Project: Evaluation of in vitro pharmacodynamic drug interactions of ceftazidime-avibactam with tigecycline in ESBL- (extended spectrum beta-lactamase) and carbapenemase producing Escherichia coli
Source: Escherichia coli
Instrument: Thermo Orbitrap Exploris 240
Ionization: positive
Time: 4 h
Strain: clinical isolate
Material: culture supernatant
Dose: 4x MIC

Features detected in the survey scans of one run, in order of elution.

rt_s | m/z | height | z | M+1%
113 | 370.2695 | 3.2e4 | - | -
113 | 685.2023 | 3.1e4 | - | -
113 | 380.3367 | 2.9e4 | - | -
113 | 171.1378 | 2.8e4 | - | -
113 | 105.0697 | 2.6e5 | - | -
113 | 122.0962 | 1.9e5 | - | -
113 | 244.1370 | 1.7e5 | - | -
113 | 529.2239 | 5.3e4 | - | -
113 | 287.0974 | 4.3e4 | - | -
113 | 168.0919 | 4.2e4 | - | -
113 | 145.1051 | 3.0e4 | - | -
114 | 102.0548 | 5.5e5 | - | -
114 | 584.3640 | 4.9e4 | - | -
114 | 279.0930 | 3.7e4 | - | -
114 | 245.1129 | 3.2e4 | - | -
114 | 305.1492 | 3.1e4 | - | -
114 | 295.1052 | 2.8e4 | - | -
115 | 600.4669 | 3.1e4 | - | -
116 | 74.0963 | 2.7e5 | - | -
116 | 236.1279 | 3.1e4 | - | -
117 | 175.0864 | 6.4e4 | - | -
117 | 259.2014 | 3.4e4 | - | -
117 | 241.1181 | 3.2e4 | - | -
118 | 121.0646 | 8.5e4 | - | -
118 | 138.0911 | 4.2e4 | - | -
118 | 212.1109 | 3.7e4 | - | -
118 | 197.1646 | 3.6e4 | - | -
118 | 341.2065 | 3.4e4 | - | -
118 | 207.0875 | 2.9e4 | - | -
119 | 201.0868 | 3.3e4 | - | -
119 | 440.2942 | 3.3e4 | - | -
119 | 159.1239 | 3.2e4 | - | -
119 | 76.0755 | 3.0e4 | - | -
119 | 94.0639 | 3.0e4 | - | -
119 | 288.2532 | 2.9e4 | - | -
120 | 131.1177 | 5.6e5 | - | -
120 | 132.0983 | 5.1e4 | - | -
120 | 298.1757 | 3.6e4 | - | -
120 | 125.1071 | 3.2e4 | - | -
120 | 317.1493 | 3.0e4 | - | -
121 | 199.1803 | 1.3e5 | - | -
121 | 376.2227 | 1.2e5 | 1 | 26
121 | 273.1266 | 7.4e4 | - | -
121 | 314.1705 | 3.2e4 | - | -
121 | 319.2011 | 2.9e4 | - | -
122 | 366.2360 | 4.2e5 | 1 | 20
122 | 382.2100 | 3.2e5 | 1 | 17
122 | 227.1753 | 2.2e5 | 1 | 17
122 | 687.5004 | 1.6e5 | 1 | 51
122 | 116.0677 | 1.6e5 | - | -
122 | 709.4821 | 9.1e4 | - | -
122 | 97.0759 | 8.4e4 | - | -
122 | 156.1129 | 4.6e4 | - | -
123 | 100.0756 | 6.1e5 | - | -
123 | 204.1422 | 5.2e4 | - | -
123 | 380.3368 | 3.4e4 | - | -
123 | 388.2913 | 3.3e4 | - | -
124 | 76.0391 | 4.0e5 | - | -
124 | 106.0497 | 2.7e5 | - | -
124 | 213.1596 | 1.3e5 | - | -
124 | 185.1647 | 6.9e4 | - | -
124 | 69.0446 | 3.7e4 | - | -
124 | 388.2539 | 2.9e4 | - | -
124 | 371.3154 | 2.9e4 | - | -
124 | 151.0864 | 2.9e4 | - | -
125 | 130.0498 | 1.1e6 | - | -
125 | 102.0548 | 5.7e5 | - | -
125 | 98.0599 | 2.1e5 | - | -
125 | 685.4849 | 4.3e4 | - | -
125 | 146.9802 | 3.6e4 | - | -
125 | 134.0708 | 3.5e4 | - | -
125 | 153.0657 | 3.2e4 | - | -
126 | 122.0780 | 9.5e4 | - | -
126 | 413.2754 | 4.1e4 | - | -
126 | 166.0813 | 3.5e4 | - | -
126 | 123.0872 | 3.3e4 | - | -
127 | 60.0443 | 8.4e5 | - | -
127 | 100.0755 | 5.7e5 | - | -
127 | 144.1017 | 3.1e5 | - | -
127 | 380.1941 | 9.1e4 | - | -
127 | 432.2801 | 3.7e4 | - | -
127 | 292.1653 | 3.6e4 | - | -
127 | 282.1445 | 3.3e4 | - | -
127 | 196.1078 | 3.1e4 | - | -
127 | 168.0766 | 3.0e4 | - | -
127 | 259.1110 | 2.9e4 | - | -
127 | 220.1331 | 2.9e4 | - | -
127 | 314.2072 | 2.9e4 | - | -
127 | 304.1764 | 2.8e4 | - | -
128 | 106.0497 | 2.5e5 | - | -
128 | 181.0970 | 1.4e5 | - | -
128 | 364.2203 | 9.3e4 | - | -
128 | 212.1028 | 3.6e4 | - | -
128 | 344.2274 | 3.5e4 | - | -
128 | 166.0531 | 3.5e4 | - | -
128 | 343.2353 | 3.2e4 | - | -
128 | 377.3256 | 2.9e4 | - | -
129 | 295.1050 | 3.2e4 | - | -
130 | 104.0705 | 1.2e6 | - | -
130 | 84.0806 | 3.0e5 | - | -
